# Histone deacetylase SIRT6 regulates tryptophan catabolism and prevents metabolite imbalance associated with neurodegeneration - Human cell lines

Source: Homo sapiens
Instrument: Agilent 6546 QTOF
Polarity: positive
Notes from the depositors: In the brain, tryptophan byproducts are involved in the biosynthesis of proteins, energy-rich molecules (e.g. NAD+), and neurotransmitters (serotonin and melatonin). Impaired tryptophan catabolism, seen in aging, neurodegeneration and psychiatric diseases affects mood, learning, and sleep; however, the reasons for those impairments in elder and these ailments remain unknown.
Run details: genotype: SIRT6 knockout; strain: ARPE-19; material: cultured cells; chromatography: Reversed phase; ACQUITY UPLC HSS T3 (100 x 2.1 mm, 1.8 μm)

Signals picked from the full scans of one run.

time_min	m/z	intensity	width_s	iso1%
1.67	490.651	2.5e4	9	-
1.67	506.625	2.5e4	8	-
1.67	214.006	2.4e4	8	-
1.67	263.008	2.4e4	8	-
1.67	255.966	2.2e4	6	-
1.67	488.654	2.2e4	9	-
1.67	307.083	2.1e4	6	-
1.67	277.948	2.1e4	6	-
1.67	701.085	2.1e4	5	-
1.67	207.998	2.0e4	9	-
1.67	376.731	1.9e4	8	-
1.67	151.035	1.9e4	14	-
1.69	170.042	1.2e5	10	7
1.69	185.042	9.2e4	13	-
1.69	338.101	8.3e4	8	-
1.69	227.124	6.7e4	5	-
1.69	227.223	6.0e4	8	-
1.69	136.048	5.8e4	8	-
1.69	169.985	4.8e4	11	-
1.69	229.129	4.4e4	6	-
1.69	318.126	3.2e4	8	-
1.69	152.022	2.8e4	6	-
1.69	231.133	2.6e4	9	-
1.69	245.135	2.6e4	5	-
1.69	404.046	2.3e4	5	-
1.71	157.010	1.4e5	5	-
1.71	200.974	1.2e5	5	-
1.71	258.933	9.1e4	5	-
1.71	194.966	6.6e4	5	-
1.71	236.951	5.6e4	5	-
1.71	360.083	5.5e4	6	-
1.71	316.891	4.7e4	5	-
1.71	323.138	4.2e4	5	-
1.71	274.907	3.9e4	5	-
1.71	144.102	3.5e4	10	-
1.71	112.037	3.3e4	13	-
1.71	170.117	3.3e4	6	-
1.71	141.066	3.2e4	8	-
1.71	382.064	2.9e4	5	-
1.71	192.032	2.4e4	10	-
1.73	203.150	1.6e5	5	-
1.73	309.137	1.5e5	5	-
1.73	140.068	1.4e5	9	-
1.73	653.888	8.4e4	6	-
1.73	232.061	8.3e4	8	13
1.73	210.079	8.3e4	5	-
1.73	369.249	7.7e4	6	-
1.73	354.168	6.3e4	9	19
1.73	220.008	5.9e4	6	-
1.73	248.035	5.7e4	6	-
1.73	589.921	5.1e4	8	-
1.73	150.112	5.1e4	6	-
1.73	341.148	5.0e4	6	-
1.73	611.904	4.3e4	6	-
1.73	711.846	4.1e4	5	-
1.73	729.951	3.8e4	5	-
1.73	162.050	3.6e4	8	-
1.73	156.042	2.9e4	9	-
1.73	270.933	2.8e4	5	-
1.73	669.861	2.7e4	5	-
1.73	655.885	2.7e4	5	-
1.73	713.844	2.6e4	5	-
1.73	370.175	1.9e4	9	-
1.73	335.094	1.9e4	8	-
1.73	414.139	1.9e4	6	-
1.75	327.158	9.5e4	6	-
1.75	924.995	9.1e4	8	-
1.75	110.060	6.7e4	4	-
1.75	211.068	4.5e4	8	-
1.75	248.951	4.0e4	6	-
1.75	189.087	3.9e4	5	-
1.75	206.966	3.7e4	6	-
1.75	356.184	3.6e4	10	-
1.75	741.950	2.5e4	5	-
1.75	719.969	2.5e4	5	-
1.75	212.974	2.4e4	5	-
1.75	274.187	2.1e4	5	-
1.77	659.137	1.3e5	5	-
1.77	903.013	1.2e5	5	27
1.77	368.028	1.2e5	5	-
1.77	681.119	1.2e5	5	-
1.77	615.174	1.1e5	4	-
1.77	390.010	8.6e4	5	-
1.77	169.011	4.5e4	6	-
1.77	897.005	2.9e4	5	-
1.77	185.032	2.8e4	13	-
1.77	918.987	2.5e4	8	-
1.77	875.023	1.9e4	5	-
1.79	837.067	8.8e4	8	29
1.79	277.977	8.1e4	6	-
1.79	571.066	6.5e4	4	-
1.79	543.075	4.7e4	5	-
1.79	155.042	4.6e4	5	-
1.79	242.001	4.2e4	6	-
1.79	565.057	4.2e4	5	-
1.79	299.959	4.1e4	5	-
1.79	768.093	3.9e4	4	-
1.79	133.060	3.6e4	6	-
1.79	279.975	2.7e4	5	-
1.79	792.958	2.6e4	8	-
1.79	119.083	2.3e4	9	-
1.79	293.951	2.1e4	5	-
1.82	381.103	1.5e5	6	15
1.82	748.995	1.4e5	6	21
1.82	436.135	1.4e5	6	18
1.82	544.081	1.4e5	5	-
1.82	216.009	1.4e5	5	-
1.82	963.003	9.5e4	5	-
1.82	566.062	8.9e4	5	-
1.82	411.040	8.3e4	5	-
1.82	380.115	7.6e4	6	31
1.82	946.025	7.1e4	5	-
1.82	439.030	5.4e4	5	-
1.82	310.112	4.8e4	5	-
1.82	407.108	3.2e4	5	-
1.82	968.006	3.2e4	5	-
1.82	862.046	3.1e4	8	-
1.82	764.968	2.6e4	8	-
1.82	742.985	2.4e4	8	-
1.84	129.018	1.4e5	5	-
1.84	765.974	1.1e5	6	20
1.84	252.972	1.0e5	5	-
1.84	313.064	9.0e4	5	-
1.84	175.023	8.6e4	5	-
1.84	147.028	7.3e4	5	-
1.84	291.118	6.8e4	8	-
1.84	258.980	6.3e4	6	-
1.84	139.002	5.7e4	5	-
1.84	262.128	5.4e4	5	-
1.84	958.003	5.3e4	5	-
1.84	984.986	3.3e4	5	-
1.84	148.097	2.2e4	9	-
1.84	781.948	2.1e4	5	-
1.86	230.095	7.5e4	8	-
1.86	770.977	6.3e4	8	-
1.86	175.107	6.0e4	8	-
1.86	545.958	5.7e4	11	-
1.86	171.026	5.3e4	5	-
1.86	787.956	5.0e4	6	-
1.86	114.091	2.8e4	5	-
1.86	664.024	2.6e4	5	-
1.86	809.938	2.0e4	5	-
1.86	252.077	2.0e4	5	-
1.88	325.038	1.5e5	4	-
1.88	471.999	1.4e5	6	-
1.88	231.972	1.3e5	6	-
1.88	724.972	1.0e5	4	20
1.88	978.994	8.1e4	4	58
1.88	211.987	7.4e4	5	-
1.88	567.939	7.4e4	21	-
1.88	957.012	7.3e4	5	-
1.88	189.987	6.5e4	5	-
1.88	247.128	5.7e4	5	-
1.88	242.063	5.5e4	5	-
1.88	233.969	4.5e4	6	-
1.88	264.045	4.0e4	5	-
1.88	746.954	3.7e4	5	-
1.88	247.946	3.7e4	5	-
1.88	289.931	3.7e4	13	-
1.88	104.070	3.6e4	11	-
1.88	465.992	2.4e4	5	-
1.90	495.082	1.2e5	4	-
1.90	194.048	8.6e4	8	-
1.90	517.064	8.4e4	5	-
1.90	793.068	8.1e4	4	-
1.90	916.998	7.8e4	6	31
1.90	84.044	7.1e4	8	-
1.90	539.046	5.9e4	4	-
1.90	403.996	5.8e4	6	-
1.90	317.200	5.2e4	11	-
1.90	227.113	5.0e4	30	-
1.90	216.029	4.9e4	9	-
1.90	286.027	4.3e4	5	-
1.90	935.030	3.9e4	6	-
1.90	938.981	3.5e4	6	-
1.90	332.094	2.9e4	6	-
1.90	278.123	2.5e4	8	-
1.90	541.088	2.5e4	6	-
1.90	558.066	2.2e4	5	-
1.90	561.028	2.0e4	5	-
1.90	150.977	1.9e4	15	-
1.90	563.070	1.9e4	5	-
1.90	131.061	1.9e4	5	-
1.92	687.109	1.5e5	5	-
1.92	382.014	1.2e5	6	-
1.92	184.058	9.4e4	8	-
1.92	709.090	9.0e4	5	-
1.92	582.156	5.9e4	5	-
1.92	731.072	5.5e4	5	-
1.92	441.153	4.9e4	8	-
1.92	527.124	4.0e4	6	-
1.92	410.004	3.5e4	13	-
1.92	439.155	3.5e4	5	-
1.92	362.984	3.5e4	18	-
1.92	469.129	3.1e4	5	-
1.92	173.092	3.1e4	5	-
1.92	322.992	2.0e4	6	-
1.94	856.056	9.0e4	5	-
1.94	565.177	6.9e4	5	-
1.94	162.076	4.7e4	8	-
